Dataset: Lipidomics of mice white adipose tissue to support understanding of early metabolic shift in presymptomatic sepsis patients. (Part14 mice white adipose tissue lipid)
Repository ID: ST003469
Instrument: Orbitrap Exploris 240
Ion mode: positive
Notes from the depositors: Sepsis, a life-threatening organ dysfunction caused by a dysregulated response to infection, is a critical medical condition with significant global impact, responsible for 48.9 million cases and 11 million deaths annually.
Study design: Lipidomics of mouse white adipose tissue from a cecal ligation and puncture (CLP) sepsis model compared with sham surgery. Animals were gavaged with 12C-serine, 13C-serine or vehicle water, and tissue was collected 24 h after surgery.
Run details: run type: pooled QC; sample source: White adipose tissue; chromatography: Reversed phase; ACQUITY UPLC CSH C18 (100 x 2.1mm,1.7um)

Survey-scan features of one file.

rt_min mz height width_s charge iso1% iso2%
10.74 744.591 5.1e6 15 1 51 -
10.78 629.454 9.9e5 10 1 58 -
10.78 650.572 7.8e5 14 1 42 -
10.82 613.481 2.3e6 10 1 52 -
10.82 1229.986 8.6e5 10 1 72 46
10.83 1041.327 1.5e6 11 1 83 46
10.83 300.144 6.3e5 18 - - -
10.83 707.483 6.1e5 9 - - -
10.84 701.466 1.9e6 11 - - -
10.84 678.548 1.3e6 8 - - -
10.84 1051.201 5.7e5 12 - - -
10.85 720.590 7.6e6 11 1 45 14
10.85 337.274 4.8e6 8 1 24 -
10.85 911.219 2.1e6 9 1 74 -
10.85 769.454 5.8e5 11 1 64 -
10.85 877.266 5.8e5 10 - - -
10.85 1109.168 5.7e5 10 - - -
10.86 690.603 2.6e6 10 1 57 12
10.86 640.525 6.7e5 6 1 24 -
10.87 660.556 2.8e6 9 1 48 -
10.87 862.252 2.2e6 10 1 77 61
10.87 818.196 1.3e6 10 - - -
10.87 635.473 9.4e5 10 - - -
10.87 1044.316 5.8e5 10 - - -
10.88 599.503 4.2e6 8 1 41 13
10.88 836.616 3.3e6 10 1 50 22
10.88 1104.171 2.7e6 13 - - -
10.88 1106.170 2.4e6 14 1 76 -
10.88 910.217 2.0e6 10 - - -
10.88 817.193 1.5e6 9 - - -
10.88 819.191 1.2e6 8 1 48 29
10.88 648.555 1.1e6 10 1 54 -
10.88 798.602 9.7e5 7 1 45 -
10.88 913.216 9.3e5 10 1 65 -
10.90 224.128 9.6e5 151 - - -
10.90 702.470 8.1e5 12 - - -
10.91 766.536 8.8e5 11 1 57 -
10.91 876.265 7.1e5 12 - - -
10.92 794.607 1.7e6 12 1 67 -
10.92 761.589 7.2e5 24 - - -
10.92 1132.200 5.9e5 10 1 106 108
10.93 1105.171 2.9e6 13 - - -
10.93 642.506 1.2e6 14 - - -
10.93 1108.169 1.2e6 12 - - -
10.94 752.559 6.9e6 10 1 50 14
10.94 1100.266 5.6e6 24 1 97 92
10.94 1162.231 1.5e6 12 1 65 44
10.94 1160.232 1.2e6 13 1 97 -
10.94 776.234 9.0e5 14 - - -
10.96 882.243 9.4e5 9 1 38 -
10.98 878.245 4.5e6 10 1 87 73
10.99 630.510 1.3e6 10 - - -
11.00 776.559 3.8e6 12 1 49 14
11.06 1179.189 7.0e5 11 1 88 73
11.07 1178.188 5.7e5 10 - - -
11.08 670.188 5.0e6 10 1 66 48
11.09 720.295 5.8e5 9 1 63 43
11.10 774.253 5.2e6 10 1 72 56
11.10 673.186 1.2e6 9 - - -
11.10 1025.266 5.8e5 11 - - -
11.12 968.206 5.1e6 10 1 88 81
11.12 746.605 2.9e6 25 1 48 13
11.12 1086.250 1.5e6 23 - - -
11.12 1088.250 1.4e6 23 1 70 -
11.12 996.237 7.4e5 9 1 93 -
11.14 1072.235 3.9e6 20 1 100 98
11.14 1050.204 1.3e6 27 - - -
11.14 1024.269 6.8e5 10 - - -
11.16 1087.251 1.4e6 22 - - -
11.18 1065.134 6.1e5 21 1 89 108
11.21 800.617 1.8e6 16 1 48 -
11.22 824.617 7.6e5 14 1 54 18
11.23 1148.306 1.3e6 11 1 107 -
11.28 651.439 1.0e6 13 1 54 16
11.29 635.465 1.1e6 11 1 47 13
11.30 630.509 2.2e6 12 1 42 13
11.30 1225.324 9.4e5 14 1 74 37
11.31 851.252 1.3e6 65 1 87 45
11.31 1222.325 1.1e6 13 1 116 -
11.32 676.528 6.0e5 11 - - -
11.33 1224.324 1.3e6 14 - - -
11.37 862.251 3.5e6 13 1 85 68
11.37 856.150 1.8e6 12 - - -
11.39 817.193 2.5e6 11 1 76 74
11.39 857.148 1.6e6 12 1 54 -
11.40 855.149 2.2e6 12 - - -
11.42 596.525 1.0e6 11 1 50 -
11.42 876.267 7.9e5 12 1 84 77
11.43 684.557 5.9e5 10 1 48 -
11.48 1062.256 7.4e5 13 1 41 -
11.48 754.575 6.4e5 13 - - -
11.49 796.622 8.6e5 15 - - -
11.50 1058.256 2.0e6 12 1 106 97
11.51 1061.254 1.3e6 13 - - -
11.53 878.246 6.7e5 11 1 77 64
11.53 744.553 6.4e5 13 1 54 -
11.54 663.496 7.7e5 12 1 48 -
11.57 985.237 5.9e6 13 1 85 51
11.57 658.541 1.7e6 11 1 41 -
11.57 1012.265 8.3e5 12 1 85 78
11.57 1040.294 6.0e5 10 1 92 -
11.57 679.470 5.7e5 11 - - -
11.58 984.237 5.8e6 13 - - -
11.62 774.253 4.3e6 20 1 78 56
11.64 1105.265 6.0e5 17 - - -
11.65 676.553 9.4e5 9 1 46 13
11.66 800.617 4.3e6 14 1 52 16
11.66 1102.265 3.2e6 19 1 67 -
11.66 660.556 2.3e6 11 1 46 15
11.66 665.512 1.0e6 10 1 47 9
11.66 1104.174 8.7e5 20 1 98 108
11.66 681.481 7.2e5 13 1 44 14
11.68 702.543 7.0e6 13 1 45 11
11.70 1100.266 3.3e6 18 1 100 -
11.71 1104.265 1.2e6 18 - - -
11.71 1148.306 6.9e5 11 1 100 99
11.71 1089.249 6.6e5 18 1 65 -
11.71 724.525 6.0e5 13 - - -
11.74 770.569 1.1e6 11 1 51 17
11.74 1086.249 1.0e6 19 1 99 106
11.74 1050.206 9.1e5 17 - - -
11.74 1119.223 5.9e5 16 1 97 65
11.79 1072.234 3.3e6 16 1 104 95
11.80 622.541 1.4e6 13 1 42 -
11.81 960.361 7.8e5 11 - - -
11.81 627.496 6.1e5 13 - - -
11.82 961.362 7.6e5 11 1 81 49
11.86 684.557 1.3e6 14 1 51 -
11.87 1190.316 9.6e5 11 1 112 -
11.88 1134.255 1.8e6 11 - - -
11.90 1135.256 2.0e6 12 1 97 68
11.90 838.632 1.9e6 13 1 53 17
11.90 689.512 6.9e5 13 - - -
11.91 1163.290 8.1e5 9 1 97 67
11.91 1162.292 6.4e5 10 - - -
11.96 785.653 8.5e5 14 - - -
11.96 1132.331 7.6e5 13 1 101 94
11.97 1076.273 9.4e5 12 1 103 -
11.98 788.269 2.9e6 11 1 76 60
11.99 759.638 3.7e6 13 1 50 13
12.00 728.559 9.7e5 16 1 54 15
12.00 772.621 7.2e5 15 - - -
12.02 728.230 1.6e6 11 1 69 50
12.03 636.557 5.9e5 13 1 43 18
12.04 1012.268 7.6e6 12 1 98 91
12.04 1041.297 2.2e6 14 1 90 -
12.04 778.575 6.8e5 13 1 55 17
12.06 1026.281 2.6e6 12 1 94 92
12.06 608.525 1.7e6 11 1 40 12
12.06 629.454 6.6e5 12 1 45 18
12.07 1040.297 2.2e6 14 - - -
12.07 950.201 8.2e5 11 1 88 57
12.07 664.588 7.8e5 12 1 49 15
12.07 1011.251 5.9e5 12 - - -
12.08 1005.166 2.9e6 12 1 80 90
12.08 613.481 1.2e6 10 1 57 -
12.08 990.188 9.0e5 10 - - -
12.08 764.608 8.7e5 14 1 21 -
12.09 991.183 1.0e6 11 1 66 39
12.10 949.199 9.1e5 12 - - -
12.11 762.601 6.5e6 14 1 49 -
12.12 1009.165 1.1e6 16 - - -
12.16 1073.235 2.7e6 10 1 81 54
12.16 936.270 7.9e5 10 1 81 78
12.16 1010.166 7.7e5 16 1 86 -
12.16 964.301 7.0e5 13 1 94 -
12.17 1072.234 2.2e6 11 - - -
12.17 1089.249 6.0e5 13 - - -
12.19 1100.266 3.7e6 13 1 107 103
12.21 1086.249 9.8e5 12 1 105 98
12.21 1149.308 7.8e5 13 1 102 63
12.22 742.265 1.5e6 11 1 48 -
12.22 1148.308 6.7e5 14 - - -
12.25 740.266 2.8e6 11 1 71 -
12.27 1134.254 4.1e6 12 1 108 106
12.27 1190.316 1.7e6 14 1 109 102
12.27 1162.286 9.6e5 11 1 99 101
12.28 610.221 2.9e6 12 1 57 43
12.32 622.221 6.0e5 9 1 52 35
12.34 837.256 6.2e5 12 - - -
12.38 834.259 1.6e6 14 1 73 65
12.39 702.568 1.4e6 12 - - -
12.39 723.496 6.8e5 12 1 52 -
12.40 707.523 8.1e5 12 - - -
12.40 694.598 6.2e5 10 1 52 14
12.42 703.571 7.8e5 11 - - -
12.42 758.631 6.5e5 14 - - -
12.42 730.600 5.8e5 9 1 68 -
12.43 584.525 3.5e6 12 1 38 8
12.43 589.480 3.2e6 11 1 39 9
12.43 605.454 1.9e6 11 1 43 -
12.44 1010.326 1.2e6 11 1 98 103
12.44 941.284 1.1e6 11 - - -
12.44 776.232 6.9e5 77 - - -
12.44 672.260 6.2e5 10 - - -
12.45 811.669 5.2e6 12 1 51 -
12.46 728.558 1.3e6 12 1 47 -
12.46 639.496 7.2e5 12 1 48 -
12.47 668.263 7.7e6 11 - - -
12.47 670.263 3.3e6 11 1 44 -
12.48 939.285 2.2e6 10 1 89 -
12.49 938.285 2.3e6 11 - - -
12.49 810.597 1.8e6 14 1 46 -
12.49 1072.235 1.7e6 12 - - -
12.49 919.310 1.4e6 12 - - -
12.49 906.314 9.8e5 10 - - -
12.49 918.311 7.7e5 10 - - -
12.49 908.304 6.9e5 5 - - -
12.51 669.264 4.5e6 12 - - -
12.51 634.541 1.3e6 11 - - -
12.51 786.658 1.2e6 11 - - -
12.51 285.010 8.1e5 13 - - -
12.51 813.675 7.7e5 12 - - -
12.51 1028.177 7.4e5 11 1 99 85
12.52 1101.267 4.5e6 11 1 106 62
12.52 1100.266 3.9e6 12 - - -
12.52 355.070 2.8e6 12 1 37 -
12.52 299.062 1.9e6 12 - - -
12.52 894.204 1.8e6 9 - - -
12.52 268.978 1.3e6 11 1 18 -
12.52 942.284 6.4e5 13 - - -
12.52 1076.234 6.0e5 12 - - -
12.53 202.078 5.3e6 14 - - -
12.53 815.213 3.0e6 10 1 75 64
12.53 933.324 1.6e6 10 - - -
12.53 1086.247 9.5e5 8 1 92 105
12.53 894.445 7.3e5 12 - - -
12.53 223.078 5.7e5 12 - - -
12.54 934.346 3.9e6 11 1 76 66
12.54 915.230 1.7e6 12 1 48 23
12.54 359.028 1.6e6 12 1 32 -
12.54 900.295 1.0e6 11 1 32 -
12.54 429.089 7.0e5 10 1 35 -
12.54 415.037 6.1e5 7 - - -
12.56 785.654 1.6e6 16 - - -
12.56 893.389 1.4e6 14 1 90 -
12.56 203.086 1.1e6 14 - - -
12.56 445.120 7.7e5 12 - - -
12.56 1066.137 5.8e5 11 - - -
12.57 1073.238 1.8e6 13 1 79 61
12.57 907.313 6.7e5 13 - - -
12.57 203.081 6.2e5 14 - - -
12.57 777.233 5.9e5 77 - - -
12.60 913.234 4.1e6 12 1 51 -
12.60 936.269 7.5e5 8 - - -
12.61 964.301 5.8e6 11 1 89 79
12.67 760.586 9.4e5 3 - - -
12.68 677.454 2.4e6 12 - - -
12.68 1017.265 1.6e6 12 - - -
12.68 684.556 1.5e6 8 1 45 -
12.68 1011.252 1.3e6 12 - - -
12.68 1010.252 1.2e6 12 - - -
12.68 686.572 8.3e5 10 - - -
12.68 937.269 8.3e5 3 - - -
12.69 656.525 5.6e6 10 1 40 -
12.71 1026.283 5.1e6 12 1 94 87
12.71 661.480 2.5e6 10 1 51 13
12.71 991.185 1.9e6 12 - - -
12.71 678.458 1.3e6 10 1 32 -
12.71 1009.165 1.1e6 12 - - -
12.71 993.187 7.6e5 9 1 52 23
12.72 990.187 1.4e6 10 - - -
12.73 1016.266 3.9e6 12 - - -
12.73 665.511 8.9e5 14 1 44 -
12.73 1018.266 7.6e5 11 1 32 -
12.73 681.485 6.8e5 19 1 45 -
12.75 741.195 7.4e6 11 1 71 55
12.75 990.240 2.6e6 14 1 24 -
12.75 616.499 2.0e6 12 1 23 -
12.75 796.585 1.7e6 12 1 59 18
12.77 818.279 7.5e6 12 1 74 60
12.77 660.556 2.2e6 16 1 49 13
12.77 1030.282 1.6e6 12 1 45 -
12.77 638.572 9.5e5 13 1 45 -
12.77 846.310 5.8e5 12 1 77 -
12.79 615.496 5.2e6 12 - - -
12.79 631.470 2.9e6 12 1 41 14
12.80 612.547 9.7e5 12 1 17 -
12.80 652.588 6.2e5 11 1 47 -
12.83 949.199 6.0e5 15 1 78 -
12.83 594.510 5.8e5 11 - - -
12.88 668.263 1.5e6 11 1 64 -
12.89 566.551 5.9e5 12 1 36 -
13.01 1005.166 2.9e6 9 1 97 102
13.01 991.185 2.4e6 7 1 58 35
13.01 990.190 2.1e6 7 - - -
13.01 989.186 1.4e6 7 - - -
13.01 1010.252 1.0e6 7 - - -
13.02 1011.326 8.4e5 17 1 72 45
13.03 1010.325 7.8e5 19 - - -
13.04 877.160 1.0e6 9 - - -
13.05 967.211 3.1e6 8 - - -
13.05 1072.234 2.5e6 7 1 106 93
13.05 1031.280 7.9e5 12 - - -
13.05 1065.133 5.9e5 7 1 107 110
13.05 1051.153 5.8e5 7 1 95 -
13.06 969.209 3.1e6 9 1 66 -
13.06 1088.249 1.9e6 5 1 61 33
13.06 1086.249 1.6e6 9 1 99 -
13.06 676.552 9.7e5 10 1 46 -
13.06 1160.231 9.5e5 6 1 101 71
13.06 878.161 9.3e5 9 - - -
13.06 991.237 8.1e5 4 - - -
13.06 972.208 6.3e5 9 1 55 -
13.07 1104.264 3.0e6 8 1 50 -
13.07 686.573 1.2e6 7 1 47 -
13.07 785.653 6.4e5 9 1 71 -
13.08 908.239 7.1e6 7 1 90 80
13.08 1049.205 3.3e6 9 1 45 -
13.08 1104.172 1.1e6 6 1 103 -
13.08 1148.308 1.0e6 8 1 107 -
13.08 1028.181 9.2e5 7 1 93 -
13.08 654.548 8.5e5 4 - - -
13.08 745.455 8.2e5 6 1 44 -
13.08 1042.226 6.9e5 5 1 96 -
13.08 1117.314 6.8e5 3 1 53 -
13.08 683.484 6.7e5 6 - - -
13.08 709.515 6.0e5 6 - - -
13.09 652.588 6.2e6 5 1 50 11
13.09 337.274 6.1e6 5 1 25 -
13.09 682.541 2.4e6 6 - - -
13.09 1119.225 1.9e6 7 1 78 74
13.09 1195.313 1.2e6 5 1 47 -
13.09 666.603 1.1e6 5 1 57 -
13.09 1176.293 9.5e5 6 1 107 -
13.09 300.144 7.0e5 6 - - -
13.09 1063.250 6.7e5 4 - - -
13.10 593.514 5.8e6 5 1 55 17
13.10 1190.316 5.2e6 6 1 112 -
13.10 634.541 1.8e6 5 1 53 -
13.10 926.269 1.3e6 9 - - -
13.10 684.204 1.1e6 5 1 53 -
13.10 263.237 8.3e5 5 - - -
13.10 1114.320 8.2e5 3 - - -
13.10 718.598 6.2e5 5 - - -
13.11 1256.188 4.3e6 5 1 76 46
13.11 834.257 4.1e6 4 1 76 77
13.11 664.551 3.6e6 5 1 45 -
13.11 1254.188 2.9e6 6 1 117 -
13.11 663.454 2.3e6 8 1 58 -
13.11 677.467 1.9e6 6 1 42 -
13.11 1224.324 1.7e6 3 1 65 47
13.11 680.481 1.7e6 6 - - -
13.11 1222.324 1.3e6 4 1 104 -
13.11 360.363 1.1e6 12 - - -
13.11 611.569 9.7e5 4 - - -
13.11 1162.292 9.1e5 4 1 105 -
13.11 706.598 8.5e5 3 - - -
13.11 1117.230 8.0e5 5 - - -
13.11 706.484 6.3e5 5 - - -
13.11 1133.275 6.0e5 3 - - -
13.13 651.146 5.0e6 4 1 58 43
13.13 1058.256 3.1e6 6 1 103 85
13.13 1310.251 2.5e6 5 1 115 -
13.13 952.263 1.4e6 3 1 91 75
13.13 1062.255 1.3e6 6 - - -
13.13 870.310 1.3e6 3 - - -
13.13 871.312 1.3e6 3 1 69 46
13.13 966.317 1.2e6 7 1 94 82
13.13 720.613 1.1e6 5 - - -
13.13 802.285 1.0e6 3 1 68 -
13.13 621.528 7.1e5 3 - - -
13.13 799.275 7.0e5 3 - - -
13.13 1166.282 6.6e5 4 - - -
13.13 1280.386 5.9e5 5 - - -
13.13 692.580 5.9e5 4 - - -
13.14 690.567 1.5e6 3 - - -
13.15 1254.280 3.0e6 3 - - -
13.16 1119.343 2.9e6 7 - - -
13.17 1113.333 7.2e6 5 - - -
13.17 225.043 4.8e6 5 - - -
13.17 1057.286 3.9e6 5 - - -
13.18 1073.114 6.6e6 5 3 280 -
13.18 1099.321 5.1e6 5 - - -
13.18 360.029 4.3e6 5 - - -
13.18 429.089 4.1e6 5 - - -
13.18 1075.502 4.1e6 5 - - -
13.18 268.072 2.9e6 4 - - -
13.18 268.332 2.8e6 6 - - -
13.18 227.449 2.8e6 5 - - -
13.18 308.026 2.7e6 5 - - -
13.18 268.823 2.6e6 3 - - -
13.18 361.026 2.5e6 5 - - -
13.18 268.830 2.4e6 5 - - -
13.18 268.572 2.4e6 5 - - -
13.19 1075.429 6.6e6 5 - - -
13.19 371.101 5.4e6 5 - - -
13.19 268.082 4.0e6 5 - - -
13.19 1075.110 3.9e6 3 - - -
13.19 268.581 3.3e6 5 2 48 -
13.19 227.022 2.4e6 6 - - -
13.19 281.051 2.4e6 5 - - -
13.19 341.018 2.3e6 5 - - -
13.19 223.064 1.5e6 6 - - -
13.20 445.120 3.2e6 5 - - -
13.21 1026.283 4.6e6 7 - - -
13.21 662.572 4.2e6 3 - - -
13.22 339.289 7.3e6 3 1 26 -
13.22 388.394 3.4e6 23 - - -
13.22 814.633 2.9e6 17 - - -
